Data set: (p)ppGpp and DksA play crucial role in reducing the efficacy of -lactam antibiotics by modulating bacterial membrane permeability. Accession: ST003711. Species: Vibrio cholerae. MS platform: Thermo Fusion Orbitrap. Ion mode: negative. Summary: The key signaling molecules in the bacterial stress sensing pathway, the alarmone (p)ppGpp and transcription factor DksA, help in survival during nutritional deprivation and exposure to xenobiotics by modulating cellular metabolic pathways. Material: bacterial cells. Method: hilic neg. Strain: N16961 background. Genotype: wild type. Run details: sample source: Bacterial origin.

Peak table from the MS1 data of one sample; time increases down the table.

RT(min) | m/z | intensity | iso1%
7.73 | 108.9018 | 2.8e4 | -
7.73 | 416.8988 | 1.0e4 | -
7.73 | 556.8864 | 8.3e3 | -
7.73 | 590.8015 | 6.6e3 | -
7.73 | 572.7771 | 5.3e3 | -
7.73 | 312.9268 | 5.2e3 | -
7.73 | 514.8759 | 4.9e3 | -
7.73 | 117.9546 | 4.6e3 | -
7.76 | 178.8403 | 1.2e4 | -
7.76 | 392.9379 | 1.1e4 | -
7.76 | 314.9059 | 8.1e3 | -
7.76 | 410.8203 | 6.1e3 | -
7.76 | 85.0293 | 5.3e3 | -
7.76 | 123.0086 | 5.1e3 | -
7.76 | 224.7904 | 5.0e3 | -
7.76 | 352.2132 | 5.0e3 | -
7.76 | 548.7903 | 4.8e3 | -
7.79 | 254.8848 | 2.6e4 | -
7.79 | 334.8958 | 1.6e4 | -
7.79 | 435.2698 | 1.1e4 | -
7.79 | 392.8544 | 6.8e3 | -
7.79 | 426.0224 | 6.5e3 | -
7.79 | 312.8487 | 6.4e3 | -
7.79 | 510.7948 | 6.0e3 | -
7.79 | 412.8177 | 5.7e3 | -
7.79 | 131.0348 | 5.6e3 | -
7.79 | 670.8378 | 5.3e3 | -
7.79 | 556.8032 | 5.2e3 | -
7.79 | 362.8907 | 5.0e3 | -
7.82 | 310.8513 | 1.3e4 | -
7.82 | 212.8741 | 1.1e4 | -
7.82 | 338.8853 | 8.9e3 | -
7.82 | 450.8963 | 8.8e3 | -
7.82 | 132.0566 | 7.7e3 | -
7.82 | 290.8613 | 7.6e3 | -
7.82 | 534.8395 | 6.9e3 | -
7.82 | 80.9166 | 6.4e3 | -
7.85 | 154.0621 | 1.5e4 | -
7.85 | 78.9589 | 1.3e4 | -
7.85 | 180.8399 | 1.2e4 | -
7.85 | 256.8820 | 1.1e4 | -
7.85 | 432.8728 | 9.3e3 | -
7.85 | 232.8374 | 7.7e3 | -
7.85 | 378.8856 | 6.3e3 | -
7.85 | 127.0763 | 5.2e3 | -
7.85 | 382.8865 | 4.9e3 | -
7.85 | 494.8863 | 4.8e3 | -
7.88 | 230.8403 | 1.2e4 | -
7.88 | 532.8418 | 9.6e3 | -
7.88 | 508.7973 | 8.5e3 | -
7.88 | 654.8637 | 6.2e3 | -
7.88 | 154.9281 | 6.2e3 | -
7.88 | 130.9571 | 6.2e3 | -
7.88 | 312.8435 | 6.1e3 | -
7.88 | 236.9714 | 6.1e3 | -
7.91 | 108.9018 | 3.3e4 | -
7.91 | 83.0249 | 3.3e4 | -
7.91 | 236.9186 | 2.2e4 | -
7.91 | 346.0560 | 9.8e3 | -
7.91 | 220.8873 | 6.4e3 | -
7.91 | 328.8748 | 6.2e3 | -
7.91 | 490.8315 | 6.2e3 | -
7.91 | 452.8938 | 5.4e3 | -
7.91 | 632.8169 | 5.1e3 | -
7.91 | 392.7970 | 5.0e3 | -
7.91 | 157.0517 | 5.0e3 | -
7.91 | 195.0775 | 4.9e3 | -
7.91 | 214.9495 | 4.9e3 | -
7.94 | 352.8619 | 2.8e4 | -
7.94 | 176.8433 | 1.7e4 | -
7.94 | 368.8931 | 1.4e4 | -
7.94 | 166.0509 | 8.5e3 | -
7.94 | 143.9154 | 7.6e3 | -
7.94 | 608.7721 | 6.3e3 | -
8.00 | 344.8487 | 1.2e4 | -
8.00 | 220.7929 | 4.7e3 | -
8.03 | 376.9063 | 2.2e4 | -
8.03 | 191.1077 | 7.1e3 | -
8.03 | 420.2507 | 6.7e3 | -
8.03 | 606.7756 | 6.1e3 | -
8.03 | 280.9085 | 4.9e3 | -
8.03 | 248.8688 | 4.7e3 | -
8.05 | 388.8384 | 7.0e3 | -
8.05 | 630.8194 | 6.8e3 | -
8.05 | 141.0920 | 6.6e3 | -
8.05 | 211.1340 | 5.8e3 | -
8.05 | 586.7898 | 5.5e3 | -
8.05 | 111.0450 | 5.2e3 | -
8.05 | 584.7276 | 4.8e3 | -
8.05 | 506.8888 | 4.7e3 | -
8.05 | 154.9472 | 4.6e3 | -
8.08 | 194.9466 | 1.5e4 | -
8.08 | 318.8644 | 1.0e4 | -
8.08 | 375.2485 | 7.4e3 | -
8.08 | 426.8519 | 5.2e3 | -
8.08 | 420.7787 | 4.9e3 | -
8.11 | 338.9890 | 1.5e4 | -
8.11 | 232.9755 | 8.4e3 | -
8.11 | 120.9276 | 5.7e3 | -
8.11 | 147.0297 | 4.8e3 | -
8.11 | 99.0449 | 4.7e3 | -
8.14 | 588.7510 | 5.6e3 | -
8.14 | 380.8895 | 5.0e3 | -
8.17 | 412.8829 | 8.0e3 | -
8.17 | 114.0559 | 5.6e3 | -
8.17 | 304.7730 | 4.9e3 | -
8.17 | 326.1109 | 4.8e3 | -
8.20 | 354.8593 | 1.3e4 | -
8.23 | 330.8147 | 1.1e4 | -
8.23 | 173.0819 | 4.7e3 | -
8.26 | 115.0399 | 4.6e4 | -
8.26 | 474.8834 | 1.1e4 | -
8.26 | 426.7940 | 9.3e3 | -
8.26 | 444.8232 | 7.7e3 | -
8.26 | 404.8124 | 6.8e3 | -
8.26 | 648.7909 | 6.0e3 | -
8.26 | 322.8015 | 5.7e3 | -
8.26 | 113.0606 | 4.9e3 | -
8.29 | 83.0249 | 3.6e4 | -
8.29 | 106.0409 | 3.5e4 | -
8.29 | 490.9148 | 7.7e3 | -
8.29 | 510.8600 | 6.2e3 | -
8.29 | 250.9817 | 4.6e3 | -
8.32 | 306.8353 | 7.3e3 | -
8.32 | 370.8907 | 7.2e3 | -
8.32 | 272.9134 | 6.0e3 | -
8.32 | 137.9178 | 4.7e3 | -
8.35 | 428.8568 | 7.1e3 | -
8.35 | 386.7814 | 5.3e3 | -
8.35 | 183.1026 | 4.6e3 | -
8.35 | 140.0352 | 4.5e3 | -
8.38 | 466.8703 | 1.1e4 | -
8.38 | 604.7825 | 6.0e3 | -
8.38 | 215.0099 | 5.8e3 | -
8.38 | 256.8431 | 4.5e3 | -
8.41 | 116.0715 | 1.7e4 | -
8.41 | 131.0824 | 1.4e4 | -
8.41 | 130.0409 | 6.2e3 | -
8.41 | 486.8155 | 6.0e3 | -
8.41 | 132.0202 | 5.1e3 | -
8.41 | 72.0089 | 4.7e3 | -
8.44 | 162.9398 | 6.9e3 | -
8.44 | 514.8184 | 5.7e3 | -
8.44 | 244.9612 | 5.1e3 | -
8.47 | 506.8054 | 6.6e3 | -
8.47 | 332.8121 | 5.1e3 | -
8.50 | 136.0402 | 6.4e3 | -
8.50 | 130.0508 | 5.9e3 | -
8.50 | 406.9494 | 4.6e3 | -
8.53 | 219.0308 | 1.1e4 | -
8.53 | 246.0500 | 7.4e3 | -
8.53 | 194.9058 | 7.0e3 | -
8.53 | 384.7839 | 5.7e3 | -
8.53 | 387.2755 | 5.5e3 | -
8.56 | 178.8429 | 1.8e4 | -
8.56 | 243.0754 | 1.5e4 | -
8.56 | 234.9759 | 1.4e4 | -
8.56 | 180.8399 | 1.1e4 | -
8.56 | 227.1014 | 6.8e3 | -
8.56 | 417.3225 | 6.7e3 | -
8.56 | 151.0399 | 6.7e3 | -
8.56 | 203.0569 | 5.8e3 | -
8.56 | 502.7896 | 5.7e3 | -
8.59 | 389.2911 | 1.7e4 | -
8.59 | 71.0136 | 8.5e3 | -
8.62 | 165.0192 | 2.3e4 | -
8.62 | 270.9161 | 1.2e4 | -
8.62 | 227.9829 | 5.4e3 | -
8.65 | 173.1043 | 3.8e4 | -
8.65 | 330.8798 | 9.4e3 | -
8.65 | 282.2522 | 7.6e3 | -
8.65 | 670.8376 | 5.8e3 | -
8.65 | 662.7672 | 4.6e3 | -
8.68 | 134.9444 | 6.3e3 | -
8.68 | 502.7244 | 5.7e3 | -
8.68 | 588.7513 | 5.3e3 | -
8.68 | 352.2131 | 4.5e3 | -
8.70 | 236.8613 | 1.1e4 | -
8.73 | 143.0712 | 3.7e4 | -
8.73 | 163.0400 | 5.8e3 | -
8.73 | 123.0086 | 4.7e3 | -
8.76 | 157.0869 | 3.8e4 | -
8.76 | 600.7668 | 4.6e3 | -
8.79 | 468.8105 | 1.1e4 | -
8.79 | 170.9021 | 1.1e4 | -
8.79 | 213.1860 | 5.7e3 | -
8.79 | 127.0763 | 4.8e3 | -
8.82 | 482.7611 | 5.9e3 | -
8.82 | 302.7807 | 4.7e3 | -
8.82 | 352.8678 | 4.6e3 | -
8.85 | 442.8258 | 7.7e3 | -
8.85 | 191.0197 | 6.9e3 | -
8.85 | 526.8342 | 5.1e3 | -
8.85 | 172.1059 | 5.0e3 | -
8.85 | 140.0351 | 5.0e3 | -
8.88 | 158.9700 | 3.5e4 | -
8.91 | 177.0920 | 5.3e3 | -
8.91 | 622.7491 | 5.2e3 | -
8.94 | 326.1879 | 5.9e3 | -
8.97 | 115.0399 | 4.5e4 | -
